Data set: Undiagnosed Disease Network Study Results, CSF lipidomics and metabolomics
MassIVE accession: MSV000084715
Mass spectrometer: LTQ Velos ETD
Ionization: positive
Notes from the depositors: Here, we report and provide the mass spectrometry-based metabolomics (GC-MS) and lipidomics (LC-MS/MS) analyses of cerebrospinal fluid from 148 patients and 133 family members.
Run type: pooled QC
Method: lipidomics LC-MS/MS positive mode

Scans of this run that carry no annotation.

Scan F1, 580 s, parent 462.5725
m/z: 102.0773,117.0772,130.0503,143.0821,144.0661,145.0721,146.0770,162.0989
Int.: 1,2,2,44,6,100,2,12

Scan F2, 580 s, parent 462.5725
m/z: 117.1491,143.1414,145.0847,146.0797,162.1208,431.2003,443.9274,444.7119,445.5230,446.1527
Int.: 1,38,96,4,3,2,2,19,100,2

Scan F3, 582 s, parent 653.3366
m/z: 117.0101,147.1172,181.0264,189.1640,245.0940,267.1515,311.1414,329.0978,353.1884,367.2044,369.1832,391.1084,409.0642,447.1704,485.0961,541.1591,597.2194,621.3118
Int.: 1,3,23,1,1,3,2,4,2,1,100,2,5,30,1,14,27,7

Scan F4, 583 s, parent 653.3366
m/z: 369.1946,369.8358,391.1091,447.1833,447.8491,541.1890,596.6525,597.2943,621.3343
Int.: 100,3,1,26,1,3,2,42,3

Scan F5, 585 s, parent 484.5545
m/z: 467.4211
Int.: 100

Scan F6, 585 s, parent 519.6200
m/z: 419.5042,429.4617,435.1129,445.3873,459.2748,461.5435,462.2829,463.2419,475.2682,487.3745,501.4154,502.2866,513.6700
Int.: 1,2,1,1,3,100,4,1,2,1,7,2,11

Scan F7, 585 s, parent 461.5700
m/z: 102.0772,117.0771,130.0503,143.0820,144.0659,145.0721,146.0782,162.0988,205.1056,206.1121
Int.: 1,2,1,44,9,100,2,11,1,1

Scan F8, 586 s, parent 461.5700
m/z: 117.0453,141.1235,143.0698,144.0476,145.0609,146.0425,155.1436,161.1088,162.0426,223.2044,289.1657,303.0899,401.2713,428.4885,442.9543,443.7344,444.5125,445.1741
Int.: 1,2,34,3,84,2,1,1,2,4,2,2,3,5,3,16,100,3

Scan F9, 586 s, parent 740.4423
m/z: 158.8897,164.8467,181.0260,184.0738,204.9334,243.2853,275.1349,369.1834,389.4555,422.8129,447.1705,495.4442,522.2431,597.2809,621.3120,653.3459,696.0157
Int.: 2,2,8,18,2,2,2,100,2,2,30,2,2,3,7,3,2

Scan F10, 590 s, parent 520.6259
m/z: 296.9466,387.0246,391.2749,403.2378,407.0063,419.3693,423.2764,431.6694,437.0847,439.2576,459.2478,461.2908,462.3219,463.5201,477.1064,478.2347,484.4696,485.3380,489.4500,503.4142,504.3215,512.8782
Int.: 3,3,3,3,3,17,4,12,5,3,4,14,35,100,6,6,4,18,20,39,26,6

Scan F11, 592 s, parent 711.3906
m/z: 101.9670,127.8587,173.8716,181.0263,281.0221,307.6640,369.1832,371.0880,374.2719,447.1699,519.7731,584.4965,597.2727,621.3104,653.3409,687.7858,705.1598
Int.: 2,2,1,4,2,2,100,2,2,30,2,2,3,5,6,2,2

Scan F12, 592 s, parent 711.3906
m/z: 369.1333,447.1819,597.2922,651.5599,653.2432,693.4296
Int.: 12,2,1,2,100,1

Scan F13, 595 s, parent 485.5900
m/z: 125.1018,185.0763,427.3427,467.5301,485.5927
Int.: 1,2,12,1,100

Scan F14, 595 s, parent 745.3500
m/z: 519.6177,560.4920,631.3136,642.2299,677.4389,685.1685,686.1748,687.3231,689.3514,706.8013,727.5107,728.5561
Int.: 1,1,1,2,1,1,1,100,1,1,14,13

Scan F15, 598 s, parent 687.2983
m/z: 147.1172,189.1645,198.9927,239.0474,245.0944,275.0246,331.0872,387.1497,519.1112,575.1738,631.2366,687.2992
Int.: 2,1,20,3,1,2,24,67,15,77,100,24

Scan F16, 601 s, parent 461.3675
m/z: 133.0845,134.0907,135.1003,136.1064,162.1112,163.0956,163.1174,164.1014,173.0797,174.0857,190.1063,191.1125,192.0964,204.0996,205.1059,206.1120,222.1325,223.1387,400.3418,401.3478,442.3523,443.3617
Int.: 3,4,1,4,19,5,63,4,2,2,3,8,4,6,100,94,1,61,5,20,3,3

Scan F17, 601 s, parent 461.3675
m/z: 162.0883,163.1306,191.1267,204.2022,205.1237,206.1028,222.1865,223.1310,400.3227,401.3612,428.3640,429.3244,429.9631,442.3931,443.3857
Int.: 1,3,1,3,20,17,6,100,7,18,27,69,2,11,15

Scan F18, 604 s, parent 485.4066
m/z: 125.0935,167.0819,185.1146
Int.: 52,13,100

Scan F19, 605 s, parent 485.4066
m/z: 185.1115,424.9771,425.6763,427.3104,453.5118,467.3099,468.1726,485.4079
Int.: 2,3,3,25,5,4,1,100

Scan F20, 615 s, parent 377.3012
m/z: 85.0444,86.1124,87.0579,92.0595,101.1309,102.0731,132.0127,135.0916,149.1245,191.2143,195.1738,209.1765,245.2127,247.2247,261.2827,289.1986,317.1298,319.2957,333.1375,335.2499,359.2787,360.3052
Int.: 100,23,13,56,7,15,76,15,5,3,7,2,4,5,6,4,8,3,4,3,43,26

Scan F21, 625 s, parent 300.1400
m/z: 163.1582,175.1645,194.1804,197.9032,199.0997,210.1175,211.2531,214.8943,230.2610,239.9965,241.1428,254.1083,255.2719,256.1684,258.0653,264.0780,268.1498,272.2261,281.3234,282.2189,283.1236,285.1356
Int.: 5,3,2,5,2,3,4,2,3,19,9,4,22,3,4,8,4,4,8,26,100,6

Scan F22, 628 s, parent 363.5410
m/z: 90.1264,149.0240
Int.: 100,20

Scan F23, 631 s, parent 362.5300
m/z: 107.9225,116.0539,140.9800,145.9940,204.9385,211.0758,212.0801,287.6910,289.2519,306.1253,345.4053,345.4236
Int.: 21,34,20,22,35,30,60,24,21,100,25,33

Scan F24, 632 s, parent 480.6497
m/z: 116.1008,133.1277,134.1339,135.1405,162.1431,163.1494,167.9940,179.1697,180.1759,181.1819,480.6502
Int.: 1,3,35,1,8,8,2,1,13,1,100

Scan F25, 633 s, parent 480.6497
m/z: 133.0795,134.0807,135.0656,162.1401,163.1208,167.9705,180.1987,181.2070,393.2900,410.3821,415.6972,420.3694,421.4116,422.2584,423.1555,435.6954,444.4065,462.0529,462.7608,464.4973,471.7758,472.5475
Int.: 8,67,6,7,8,7,13,2,3,2,12,3,7,3,4,9,3,53,100,5,3,3

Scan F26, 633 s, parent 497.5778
m/z: 92.0605,119.0493,120.0558,136.0762,137.0598,137.0823,138.0854,147.0444,179.0708,180.0766,197.1036,198.1071
Int.: 1,2,1,6,4,93,2,2,44,5,100,3

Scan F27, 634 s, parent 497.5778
m/z: 119.0339,136.0975,137.0554,138.0372,147.0229,179.0751,180.0767,197.0810,198.1527,437.5128,439.2710,464.6658,465.5421,479.2893,480.3175
Int.: 1,1,23,1,2,17,3,91,3,72,2,4,100,2,1

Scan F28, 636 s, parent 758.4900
m/z: 219.1111,281.1152,374.2892,438.9720,458.3271,459.2689,503.2192,505.2211,539.2801,555.1589,673.3060,698.3166,699.0539,699.9952,701.0156,702.1295,719.6904,725.5120,726.4366,739.4268,740.6042,741.6483
Int.: 9,16,29,9,11,10,8,100,10,6,9,16,39,84,44,19,6,8,17,17,38,24

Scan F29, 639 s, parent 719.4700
m/z: 135.0808,136.0837,149.0963,150.0994,163.1483,164.1520,184.0737,185.0764,191.1434,192.1469,193.1497,254.2488,255.2520,371.1642,400.4812,551.1763,607.2387,663.3006
Int.: 13,6,7,2,3,3,15,2,96,71,12,2,2,2,1,13,100,23

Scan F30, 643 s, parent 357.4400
m/z: 356.3517,356.4339,357.1475,357.3077,357.3298,357.3492,357.3686,357.4400
Int.: 2,12,6,1,1,1,1,100

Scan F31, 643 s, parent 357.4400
m/z: 104.1347,113.1233,123.1277,141.0052,156.0695,183.1434,241.2484,245.2244,265.2781,269.1818,283.2911,295.0752,296.1310,297.0278,299.2352,311.2482,313.1615,321.3055,325.3032,339.1877,340.2443
Int.: 12,8,9,9,10,10,10,9,39,25,26,8,8,19,15,16,11,23,22,100,16

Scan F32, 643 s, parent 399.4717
m/z: 98.9648,98.9844,104.0708,115.0726,133.1278,146.0928,147.0965,149.0966,150.1935,161.0628,181.0836,189.1100,199.0733,213.0551,267.1210,273.1807,296.2975,299.1605,358.4436,381.3149
Int.: 2,2,1,100,5,12,3,2,1,2,2,2,17,16,5,1,2,3,4,3

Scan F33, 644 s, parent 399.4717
m/z: 115.0267,133.1654,195.1042,199.0989,239.1651,255.1852,267.2230,269.2184,299.0923,300.1814,301.0285,310.3824,311.2709,339.1303,341.1849,353.2874,357.3670,358.3983,363.3656,376.3881,381.2446,382.3007
Int.: 26,2,3,18,2,7,4,3,100,4,3,3,11,8,3,4,3,77,3,6,22,5

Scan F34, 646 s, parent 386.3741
m/z: 120.0745,133.1406,154.9925,211.1716,255.0872,282.1826,312.2352,313.1776,314.6668,323.2038,326.3174,327.1500,330.2644,331.1705,340.7052,350.0580,351.2189,352.2935,359.3653,368.2452,369.2784,382.3722
Int.: 15,16,9,10,20,8,10,9,9,10,40,12,9,34,26,17,24,9,10,75,100,12

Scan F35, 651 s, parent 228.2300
m/z: 83.1044,88.0411,97.0878,130.1675,140.0282,141.0792,144.1572,168.1743,169.0860,170.1049,175.2222,181.1786,182.1653,183.1576,186.0623,187.0510,191.9811,193.1674,195.8184,200.1073,210.1725,211.1487
Int.: 3,33,5,4,4,5,9,16,6,27,18,4,19,6,7,4,12,83,3,3,46,100

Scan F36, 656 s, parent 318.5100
m/z: 95.1067,96.1202,105.1426,111.1530,137.1425,268.0584
Int.: 100,19,8,100,4,8

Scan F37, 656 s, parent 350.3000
m/z: 115.0773,143.1469,144.1566,159.1326,171.0927,218.1335,219.0365,273.1703,309.3210,315.2319,332.2448,333.1433
Int.: 5,6,5,2,100,89,1,1,2,2,5,4

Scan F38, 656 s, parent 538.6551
m/z: 131.1122,132.0962,132.1183,146.1119,160.1275,164.1446,205.1492,206.1553,207.1592,238.1817
Int.: 4,41,24,51,1,2,2,100,2,12

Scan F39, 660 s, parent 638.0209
m/z: 115.9897,134.9608,182.8883,182.9935,266.0109,329.2426,330.2465,331.2493,337.0248,338.7610,393.0870,394.0917,404.1873,435.2277,469.1178,525.1808,526.1837,569.9714,581.2426,582.2462
Int.: 2,2,2,3,3,7,13,8,12,3,22,7,2,3,4,45,18,2,100,59

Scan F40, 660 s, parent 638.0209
m/z: 321.3294,330.2737,525.2261,526.1774,553.0861,578.4692,579.6062,581.2670,582.2453,583.0376,601.8150,619.5264,620.4234,629.2124
Int.: 1,2,3,2,2,2,1,100,68,1,2,2,1,5

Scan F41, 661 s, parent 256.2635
m/z: 97.1320,100.1094,102.0453,118.0894,136.9085,156.0520,158.1690,168.0900,170.1487,181.1932,192.1180,196.0696,197.0811,199.2090,209.2688,210.1655,211.1893,219.1718,220.2010,221.2093,238.1013,239.0839
Int.: 4,5,23,4,4,5,8,5,6,7,8,11,5,4,8,16,3,7,15,7,96,100

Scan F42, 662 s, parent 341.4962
m/z: 74.1077,95.1322,123.0199,137.0867,164.9923,183.1718,185.0170,199.0381,209.0104,223.1325,243.1297,253.1733,257.1539,267.1729,269.1815,281.1840,283.1469,285.2206,295.2106,305.2104,323.2336,324.3918
Int.: 37,9,18,18,9,10,9,10,39,10,10,22,9,12,10,30,13,18,15,15,100,16

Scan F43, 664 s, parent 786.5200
m/z: 120.9667,140.8708,141.8174,207.8866,228.0885,250.9858,311.2928,330.0383,355.8342,374.2081,395.1986,413.2675,435.2519,459.9622,473.8576,533.2278,704.6900
Int.: 33,14,14,14,12,13,24,13,13,55,16,17,100,14,13,77,26

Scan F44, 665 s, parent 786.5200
m/z: 311.3728,350.0308,374.1750,435.2756,468.3245,533.1813,568.3789,701.3128,702.1374,704.8126,705.7469,723.5502,727.0031,728.3192,729.2130,730.4417,742.5955,750.7554,754.6454,768.4708,769.6453,786.5257
Int.: 6,4,15,5,3,58,6,11,4,9,4,2,2,14,4,2,3,3,3,9,10,100

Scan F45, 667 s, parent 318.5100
m/z: 110.0897,134.0830,142.1755,236.2573,300.1778
Int.: 55,86,61,30,100

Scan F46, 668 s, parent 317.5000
m/z: 80.9095,91.0958,123.0447,172.1529,245.2025,257.2654,276.8618,299.2982
Int.: 35,38,43,34,46,46,38,100

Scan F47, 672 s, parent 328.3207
m/z: 100.1401,118.1023,240.1087,255.2024,256.2837,268.2013,269.0840,269.9291,271.0037,283.3163,296.1799,310.2438,311.2454,311.8981,328.3169
Int.: 24,1,2,75,2,2,2,1,1,1,1,10,32,1,100

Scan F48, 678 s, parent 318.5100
m/z: 77.9888,102.0262,128.1282,157.1277,207.2532,214.1913,301.2389,315.3149
Int.: 39,38,48,18,100,27,54,49

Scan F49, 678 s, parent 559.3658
m/z: 178.9783,240.9442,275.8850,313.0259,325.2240,343.0472,415.2550,429.2604,447.2203,457.4065,471.2681,474.4679,498.7757,500.6932,501.2979,503.2382,515.3559,523.1740,524.3906,540.6431,541.4449,542.5014
Int.: 6,14,6,6,6,6,6,7,12,8,6,12,12,14,32,81,8,15,13,28,100,34

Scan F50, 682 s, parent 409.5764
m/z: 110.0845,347.7231,350.1908,351.1462,376.0972,376.9088,378.1701,390.6627,392.1952
Int.: 17,4,2,1,6,100,40,5,2

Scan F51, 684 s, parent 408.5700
m/z: 108.1052,109.1127,110.0301,375.6983,377.6964,389.7397
Int.: 52,100,2,37,1,2

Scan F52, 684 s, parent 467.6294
m/z: 94.0330,95.0851,104.9405,109.1015,123.1166,138.0582,154.0768,175.1601,195.0381,209.8216,222.1946,231.9022,333.2581,362.1556,376.6797,399.4393,404.7432,417.2238
Int.: 52,96,50,100,71,38,37,45,40,40,40,41,51,48,42,50,39,42

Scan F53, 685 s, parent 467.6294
m/z: 163.1516,183.1749,211.2510,227.0769,295.1644,306.1943,337.2108,339.3285,364.2396,365.2178,367.2564,407.0911,408.1638,409.2022,411.0978,431.2244,432.4103,435.2768,449.2357,450.2631,451.3286,459.2188
Int.: 14,13,15,36,13,84,11,26,15,29,13,40,67,46,19,17,18,22,100,43,36,28

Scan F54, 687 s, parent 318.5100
m/z: 105.0677,133.1328,142.0919,157.0746,222.2648,252.8436,257.9489,277.3201,301.2418
Int.: 43,37,48,22,100,25,20,29,31

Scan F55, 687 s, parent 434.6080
m/z: 116.1011,133.1280,134.1340,135.1372
Int.: 2,2,100,1

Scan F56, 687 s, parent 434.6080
m/z: 134.0970,135.0803,415.6891,417.2912
Int.: 100,3,10,3

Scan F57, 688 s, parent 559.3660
m/z: 370.9685,400.3709,429.2876,475.0131,499.1820,501.1847,503.2243,504.2895,522.6737,523.6046,524.3657,540.6000,541.4405,542.4734,550.3481
Int.: 1,1,2,1,4,2,100,6,1,2,1,3,11,6,1

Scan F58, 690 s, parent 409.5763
m/z: 98.0959,108.0949,109.1020,110.1053,138.1276,139.1311,144.1018,166.1685,201.0059,219.8549,306.2198,354.2214,360.2990
Int.: 2,2,100,26,4,2,2,1,2,2,2,5,2

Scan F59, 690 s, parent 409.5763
m/z: 109.0791,110.0698,138.1055,139.1249,302.3671,379.3069
Int.: 100,15,3,1,1,2

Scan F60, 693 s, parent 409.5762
m/z: 108.1303,109.0816,138.1022,153.1331,348.7533,350.2716,351.1384,354.3334,373.3757,391.4798,392.3900,400.7113
Int.: 5,100,8,1,4,1,1,3,1,16,2,2

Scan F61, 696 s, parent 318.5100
m/z: 127.1681,134.1306,141.1492,142.1303,178.1649,206.2447,213.2689,223.2786,237.2340,255.3051,267.0013,278.2751,298.3573,300.3480
Int.: 100,12,22,14,12,9,14,71,13,80,11,8,10,29

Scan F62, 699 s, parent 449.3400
m/z: 104.0707,105.0778,128.0822,129.0854,147.0758,147.0992,148.1027,149.1036
Int.: 10,3,8,2,1,100,31,2

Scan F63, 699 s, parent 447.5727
m/z: 104.0708,105.0773,128.0822,147.0992,148.1027
Int.: 9,3,9,100,7
